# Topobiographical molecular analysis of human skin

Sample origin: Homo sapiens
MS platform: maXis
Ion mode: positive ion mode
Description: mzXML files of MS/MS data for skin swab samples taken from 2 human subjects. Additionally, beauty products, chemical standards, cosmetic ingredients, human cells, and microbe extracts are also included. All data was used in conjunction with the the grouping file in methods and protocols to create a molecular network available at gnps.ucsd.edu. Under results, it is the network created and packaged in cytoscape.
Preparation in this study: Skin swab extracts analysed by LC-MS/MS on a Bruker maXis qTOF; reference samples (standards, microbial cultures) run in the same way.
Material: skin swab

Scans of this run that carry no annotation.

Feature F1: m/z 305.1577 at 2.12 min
- (122.0403 21)
- (123.0473 6)
- (128.0665 7)
- (135.0441 6)
- (137.0584 38)
- (138.0607 16)
- (139.0451 7)
- (143.0498 6)
- (208.1143 6)
- (215.0813 6)
- (223.0173 7)
- (263.1292 6)
- (263.9037 6)
- (273.1072 7)
- (273.1532 6)
- (274.1146 6)
- (285.2814 20)
- (305.1573 100)

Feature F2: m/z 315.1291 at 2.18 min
- (105.0334 42)
- (149.0596 100)
- (149.1003 6)
- (150.0619 20)
- (159.1175 7)
- (173.1197 7)
- (177.0890 6)
- (188.0923 6)
- (209.0797 23)
- (210.0895 6)
- (221.0827 8)
- (227.1747 6)
- (242.0291 6)
- (281.1024 11)
- (283.1539 6)
- (284.0881 6)
- (292.1267 7)
- (299.1106 7)

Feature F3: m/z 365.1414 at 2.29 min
- (91.0561 100)
- (94.0302 88)
- (105.0309 100)
- (112.0837 83)
- (137.0640 88)
- (149.0274 79)
- (155.0284 79)
- (165.0709 83)
- (183.9352 79)
- (201.1181 96)
- (204.8430 79)
- (211.1021 83)
- (338.1678 88)
- (345.1208 79)
- (349.1289 79)
- (363.1658 75)
- (363.1955 79)

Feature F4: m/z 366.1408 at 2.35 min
- (109.0648 13)
- (112.0879 12)
- (136.0719 14)
- (150.9804 13)
- (157.0850 12)
- (169.0335 12)
- (173.1372 15)
- (181.0961 13)
- (224.1620 13)
- (225.0768 19)
- (249.8080 12)
- (295.1593 10)
- (329.1972 13)
- (359.1789 18)
- (363.6997 12)
- (366.1378 100)

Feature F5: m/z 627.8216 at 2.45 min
- (105.0391 5)
- (110.0700 5)
- (157.0600 6)
- (184.0971 6)
- (239.0860 24)
- (252.0125 6)
- (283.1494 7)
- (289.1404 5)
- (311.2633 6)
- (333.6820 10)
- (365.1326 10)
- (402.7090 7)
- (410.1529 6)
- (439.7668 6)
- (480.2162 6)
- (518.6110 6)
- (593.7562 6)
- (627.8204 100)

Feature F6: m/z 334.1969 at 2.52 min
- (105.0334 17)
- (139.1154 7)
- (140.0856 6)
- (147.0824 7)
- (149.0591 100)
- (150.0658 24)
- (150.0998 7)
- (160.1342 17)
- (175.0737 6)
- (212.0392 8)
- (217.1420 7)
- (229.1187 7)
- (266.0399 7)
- (270.1432 7)
- (277.2133 7)
- (280.0742 7)
- (286.1696 8)
- (289.1743 7)

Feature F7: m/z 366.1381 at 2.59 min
- (137.0618 27)
- (164.0813 30)
- (181.0908 34)
- (184.1700 27)
- (207.0001 29)
- (208.0541 27)
- (217.0365 28)
- (233.0873 28)
- (234.1196 34)
- (237.1267 30)
- (255.1629 28)
- (268.2660 27)
- (273.0449 25)
- (329.1613 25)
- (345.1469 29)
- (349.1886 28)
- (364.1702 27)
- (366.1391 100)

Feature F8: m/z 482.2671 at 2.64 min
- (118.0486 11)
- (137.0618 12)
- (155.0929 13)
- (157.1349 13)
- (158.0709 12)
- (181.0471 12)
- (187.0902 13)
- (207.0946 12)
- (239.0888 12)
- (265.1003 16)
- (265.1416 11)
- (267.1578 40)
- (347.1149 13)
- (367.1549 13)
- (401.1592 14)
- (438.0288 13)
- (462.2889 12)
- (482.2646 100)

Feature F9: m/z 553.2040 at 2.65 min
- (115.9647 8)
- (134.9726 8)
- (181.0484 23)
- (215.0611 8)
- (239.0914 8)
- (248.0452 9)
- (268.1529 20)
- (283.0470 9)
- (301.0843 9)
- (308.1738 9)
- (337.1023 100)
- (338.1110 32)
- (344.0988 8)
- (419.2835 9)
- (517.9551 9)
- (526.9920 9)
- (527.9807 8)
- (528.9817 8)

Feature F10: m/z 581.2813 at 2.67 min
- (109.0420 10)
- (167.0828 9)
- (183.0601 12)
- (187.0712 14)
- (247.1442 10)
- (249.1121 17)
- (267.1558 63)
- (268.1675 15)
- (337.1024 34)
- (338.1117 13)
- (365.1369 100)
- (366.1408 17)
- (417.1530 9)
- (469.1996 10)
- (543.0165 10)
- (560.5392 10)
- (561.5493 10)
- (581.2814 28)

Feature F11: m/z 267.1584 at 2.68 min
- (115.0557 5)
- (128.0658 8)
- (131.0493 4)
- (147.0439 4)
- (153.0716 4)
- (159.0824 5)
- (187.0779 4)
- (191.1038 4)
- (192.0450 4)
- (219.1006 5)
- (229.2169 4)
- (239.1364 4)
- (249.1118 29)
- (250.1136 4)
- (251.1229 6)
- (265.1026 4)
- (265.1416 8)
- (267.1564 100)

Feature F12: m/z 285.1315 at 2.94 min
- (114.0945 8)
- (118.0421 8)
- (127.1098 7)
- (183.1003 8)
- (188.0132 9)
- (191.1752 8)
- (193.0933 8)
- (205.1221 15)
- (207.0658 7)
- (210.0693 8)
- (223.1332 7)
- (247.2410 8)
- (261.0425 10)
- (269.1365 10)
- (273.0448 9)
- (283.1122 23)
- (283.1457 10)
- (285.1297 100)

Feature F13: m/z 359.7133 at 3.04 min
- (105.0337 40)
- (106.0359 12)
- (133.0845 14)
- (163.0756 100)
- (174.0725 8)
- (207.0515 8)
- (232.1260 9)
- (233.0682 9)
- (243.1469 10)
- (326.2304 9)
- (337.1705 10)
- (340.2080 20)
- (340.7189 8)
- (343.1536 20)
- (351.2002 22)
- (351.7083 16)
- (352.2172 10)
- (357.1400 12)

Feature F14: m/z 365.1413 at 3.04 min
- (131.0879 48)
- (133.0690 46)
- (143.0712 50)
- (166.0918 59)
- (193.1513 46)
- (230.0647 50)
- (243.1004 59)
- (245.0707 83)
- (251.1989 48)
- (271.0916 54)
- (274.1301 46)
- (298.0730 54)
- (327.2393 54)
- (328.2204 46)
- (345.1727 46)
- (362.6881 100)
- (363.1365 70)
- (363.1881 57)

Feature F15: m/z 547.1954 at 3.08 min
- (110.0407 5)
- (132.1028 5)
- (155.0655 4)
- (181.0491 6)
- (211.1281 4)
- (216.1176 5)
- (233.0775 20)
- (242.9237 5)
- (267.0590 4)
- (271.1065 5)
- (325.1082 4)
- (337.1053 100)
- (338.1069 19)
- (339.1175 8)
- (339.1693 5)
- (343.0971 4)
- (365.1286 4)
- (389.1598 4)

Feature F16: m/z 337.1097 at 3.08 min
- (105.0350 74)
- (110.1012 46)
- (150.0948 46)
- (157.1223 44)
- (168.0784 44)
- (201.1378 56)
- (229.0915 40)
- (230.0706 100)
- (233.0842 48)
- (234.1508 44)
- (257.0433 40)
- (266.0333 46)
- (268.0640 42)
- (275.0492 46)
- (304.0895 48)
- (318.1658 52)
- (318.2190 46)
- (335.1797 42)

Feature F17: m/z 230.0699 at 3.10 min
- (105.0328 29)
- (106.0379 6)
- (149.0599 100)
- (150.0639 12)
- (193.1265 4)
- (209.0590 4)
- (211.0969 36)
- (212.0959 10)
- (215.0225 7)
- (219.0741 4)
- (230.0713 17)

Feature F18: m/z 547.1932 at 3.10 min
- (104.0572 5)
- (105.0309 5)
- (141.0498 5)
- (181.0455 5)
- (185.0966 5)
- (203.1279 6)
- (233.0772 33)
- (234.0746 8)
- (272.2077 6)
- (319.1349 5)
- (337.1041 100)
- (337.2313 5)
- (338.1049 16)
- (339.1024 9)
- (341.1580 6)
- (398.8605 6)
- (414.2299 6)
- (525.9995 5)

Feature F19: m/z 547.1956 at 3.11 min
- (233.0776 12)
- (283.1738 4)
- (335.1885 5)
- (337.1047 100)
- (338.1074 30)
- (339.1158 11)
- (343.0999 5)
- (528.0305 4)
- (545.1956 4)

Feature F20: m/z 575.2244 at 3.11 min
- (129.1006 6)
- (159.0096 6)
- (160.9914 6)
- (197.0110 6)
- (229.0524 6)
- (233.0798 13)
- (239.1147 6)
- (297.1262 6)
- (305.1722 6)
- (334.2015 6)
- (337.0995 12)
- (365.1364 100)
- (366.1419 25)
- (367.1409 9)
- (381.0403 6)
- (395.2218 6)
- (495.6609 6)
- (533.2701 7)

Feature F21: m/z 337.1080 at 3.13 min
- (95.0548 5)
- (115.0542 5)
- (121.0856 5)
- (123.0406 5)
- (125.0980 5)
- (134.0339 5)
- (139.1130 6)
- (148.9885 5)
- (175.1021 5)
- (202.1033 6)
- (223.1093 5)
- (230.0042 5)
- (230.0682 12)
- (238.0704 5)
- (250.1127 6)
- (295.0548 8)
- (335.1839 9)
- (337.1054 100)

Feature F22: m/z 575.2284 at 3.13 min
- (198.0171 6)
- (227.1006 6)
- (233.0802 12)
- (267.0557 7)
- (306.1837 8)
- (331.1312 7)
- (363.0418 10)
- (365.1365 100)
- (366.1363 28)
- (367.1385 12)
- (381.0387 10)
- (382.0491 7)
- (432.0731 6)
- (444.2630 8)
- (471.1217 6)
- (565.8230 7)
- (569.9213 6)
- (573.5120 6)

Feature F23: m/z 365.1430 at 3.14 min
- (118.0485 46)
- (127.1120 46)
- (130.0632 50)
- (149.0847 50)
- (160.0593 48)
- (165.1297 50)
- (195.0987 54)
- (203.1165 52)
- (204.0981 65)
- (212.0681 46)
- (215.0813 50)
- (251.0035 48)
- (267.0948 65)
- (268.0770 52)
- (287.0590 71)
- (362.1959 58)
- (363.1653 65)
- (363.1985 100)

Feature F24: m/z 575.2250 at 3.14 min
- (101.0611 7)
- (105.0309 6)
- (120.0792 6)
- (209.1136 7)
- (233.0742 20)
- (255.0644 6)
- (337.1054 6)
- (363.0378 6)
- (365.1371 100)
- (365.1849 8)
- (366.1439 26)
- (367.1456 11)
- (380.1444 7)
- (381.0421 9)
- (498.8132 7)
- (515.0943 7)
- (527.6011 7)
- (531.2244 7)

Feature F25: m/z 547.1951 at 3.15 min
- (119.0877 5)
- (139.0357 4)
- (142.9808 4)
- (181.0497 10)
- (199.0594 5)
- (233.0791 21)
- (267.1565 6)
- (318.6625 4)
- (325.0940 5)
- (335.1914 6)
- (337.1041 100)
- (338.1072 23)
- (339.1132 5)
- (451.1584 4)
- (504.8930 6)
- (508.9774 4)
- (526.9855 6)
- (539.0341 5)

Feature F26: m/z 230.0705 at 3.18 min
- (95.0839 4)
- (105.0335 32)
- (106.0354 11)
- (107.0825 4)
- (149.0599 100)
- (150.0629 17)
- (151.0634 5)
- (160.9913 5)
- (186.9540 4)
- (197.0121 6)
- (211.0967 52)
- (212.0989 18)
- (213.1042 5)
- (215.0181 6)
- (230.0671 13)

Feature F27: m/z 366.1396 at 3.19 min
- (122.0348 18)
- (155.0945 17)
- (182.0980 15)
- (214.1171 18)
- (230.0977 18)
- (234.0747 18)
- (237.1234 17)
- (247.0844 15)
- (250.0592 15)
- (251.1218 15)
- (260.0804 15)
- (274.2088 15)
- (285.2754 15)
- (291.1540 17)
- (311.1087 18)
- (329.0599 18)
- (349.2043 18)
- (366.1376 100)

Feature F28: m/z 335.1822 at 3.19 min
- (95.0897 31)
- (119.0811 32)
- (125.0580 31)
- (149.0601 84)
- (153.0591 51)
- (176.1218 34)
- (197.0084 34)
- (205.0791 38)
- (215.0258 34)
- (229.1065 31)
- (230.0692 100)
- (276.1647 32)
- (290.1350 35)
- (295.0532 54)
- (313.0556 35)
- (316.1474 35)
- (331.2311 47)
- (335.1845 60)

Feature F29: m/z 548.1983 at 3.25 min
- (137.0686 7)
- (145.0829 7)
- (159.1124 7)
- (174.1327 7)
- (233.0784 19)
- (336.1780 7)
- (337.1048 100)
- (337.1714 8)
- (337.1983 9)
- (338.1062 29)
- (339.1133 12)
- (497.2467 8)
- (508.9889 7)
- (524.1404 7)
- (526.9811 7)
- (536.0099 9)
- (537.0139 7)
- (538.4801 8)

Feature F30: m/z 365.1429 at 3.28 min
- (105.0329 71)
- (127.0402 48)
- (129.0086 40)
- (164.1245 56)
- (177.0227 46)
- (189.0887 44)
- (197.9360 42)
- (199.0985 42)
- (200.1126 40)
- (217.1271 52)
- (229.0854 56)
- (243.1064 44)
- (244.1041 42)
- (247.0719 40)
- (252.1352 100)
- (309.1741 46)
- (316.1332 52)
- (327.2123 56)
